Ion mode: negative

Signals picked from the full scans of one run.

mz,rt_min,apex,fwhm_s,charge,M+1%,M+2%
178.987,18.76,1.4e1,5,-,-,-
118.995,18.76,9.1e0,3,-,-,-
334.787,18.77,1.0e1,5,-,-,-
158.897,18.77,1.0e1,4,-,-,-
134.868,18.77,8.1e0,11,-,-,-
105.939,18.77,8.1e0,11,-,-,-
217.863,18.78,1.7e1,4,-,-,-
101.940,18.78,5.1e0,2,-,-,-
103.925,18.79,2.1e1,7,-,-,-
143.897,18.80,8.1e0,3,-,-,-
162.988,18.81,1.5e1,4,-,-,-
164.901,18.82,7.7e0,3,-,-,-
129.886,18.82,5.1e0,7,-,-,-
178.850,18.83,8.1e0,10,-,-,-
262.863,18.84,1.9e1,8,-,-,-
307.860,18.84,1.7e1,4,-,-,-
150.925,18.85,7.6e0,4,-,-,-
137.011,18.86,5.7e1,33,-,-,-
162.896,18.87,1.8e1,6,-,-,-
352.861,18.87,1.3e1,6,-,-,-
162.981,18.89,1.6e1,5,-,-,-
159.899,18.89,1.6e1,5,-,-,-
152.894,18.89,1.3e1,5,-,-,-
116.934,18.89,1.2e1,4,-,-,-
336.866,18.90,1.1e1,5,-,-,-
173.878,18.91,1.9e1,3,-,-,-
158.896,18.92,9.4e0,8,-,-,-
164.899,18.92,9.1e0,3,-,-,-
217.867,18.92,2.1e1,10,-,-,-
379.785,18.92,6.1e0,5,-,-,-
146.941,18.93,2.9e1,5,-,-,-
218.875,18.93,1.2e1,5,-,-,-
162.900,18.94,2.4e1,10,-,-,-
190.933,18.95,3.0e1,8,-,-,-
118.993,18.96,9.1e0,5,-,-,-
112.988,18.97,7.1e0,4,-,-,-
105.940,18.98,7.6e0,7,-,-,-
178.985,18.98,1.0e1,4,-,-,-
129.879,18.98,6.6e0,6,-,-,-
103.922,18.99,1.6e1,4,-,-,-
180.902,18.99,8.7e0,6,-,-,-
173.875,19.02,2.8e1,11,-,-,-
160.897,19.02,1.4e1,6,-,-,-
162.984,19.03,1.6e1,6,-,-,-
162.988,19.03,1.8e1,7,-,-,-
183.018,19.03,1.7e1,7,-,-,-
218.870,19.03,1.3e1,5,-,-,-
115.926,19.03,7.1e0,6,-,-,-
152.895,19.04,8.1e0,5,-,-,-
190.885,19.04,6.1e0,3,-,-,-
158.906,19.06,6.1e0,3,-,-,-
103.925,19.07,1.2e1,4,-,-,-
100.936,19.08,5.1e0,5,-,-,-
159.900,19.09,8.1e0,3,-,-,-
206.978,19.09,2.6e1,10,-,-,-
100.954,19.09,6.9e0,3,-,-,-
130.886,19.09,5.1e0,4,-,-,-
424.788,19.11,7.1e0,5,-,-,-
127.876,19.11,5.1e0,4,-,-,-
129.881,19.12,9.1e0,4,-,-,-
190.929,19.13,2.9e1,8,-,-,-
469.791,19.13,1.3e1,5,-,-,-
156.895,19.14,1.2e1,5,-,-,-
229.026,19.14,7.1e0,3,-,-,-
217.866,19.14,1.7e1,4,-,-,-
101.944,19.15,6.1e0,4,-,-,-
158.895,19.18,9.1e0,3,-,-,-
174.886,19.18,7.3e0,3,-,-,-
150.919,19.20,1.4e1,4,-,-,-
146.944,19.20,2.8e1,15,-,-,-
100.935,19.20,7.4e0,7,-,-,-
156.898,19.21,9.1e0,2,-,-,-
134.874,19.21,6.1e0,3,-,-,-
183.015,19.22,2.0e1,5,-,-,-
145.937,19.23,1.2e1,7,-,-,-
118.952,19.23,6.1e0,3,-,-,-
115.924,19.25,6.1e0,5,-,-,-
118.996,19.25,7.1e0,3,-,-,-
145.934,19.26,1.3e1,5,-,-,-
144.900,19.26,5.4e0,11,-,-,-
218.872,19.28,1.7e1,9,-,-,-
263.868,19.28,1.4e1,6,-,-,-
136.910,19.28,7.1e0,5,-,-,-
146.940,19.29,3.3e1,7,-,-,-
262.861,19.29,1.8e1,10,-,-,-
307.866,19.29,1.4e1,3,-,-,-
103.923,19.30,1.7e1,6,-,-,-
160.893,19.30,1.3e1,6,-,-,-
152.899,19.30,1.3e1,4,-,-,-
174.885,19.31,1.2e1,3,-,-,-
173.876,19.31,2.6e1,8,-,-,-
183.016,19.32,2.0e1,3,-,-,-
134.987,19.35,1.5e1,7,-,-,-
469.794,19.35,1.1e1,4,-,-,-
115.918,19.36,6.1e0,6,-,-,-
173.880,19.41,2.6e1,3,-,-,-
105.939,19.42,8.1e0,6,-,-,-
235.930,19.42,6.1e0,5,-,-,-
190.933,19.43,2.4e1,6,-,-,-
180.903,19.44,6.1e0,5,-,-,-
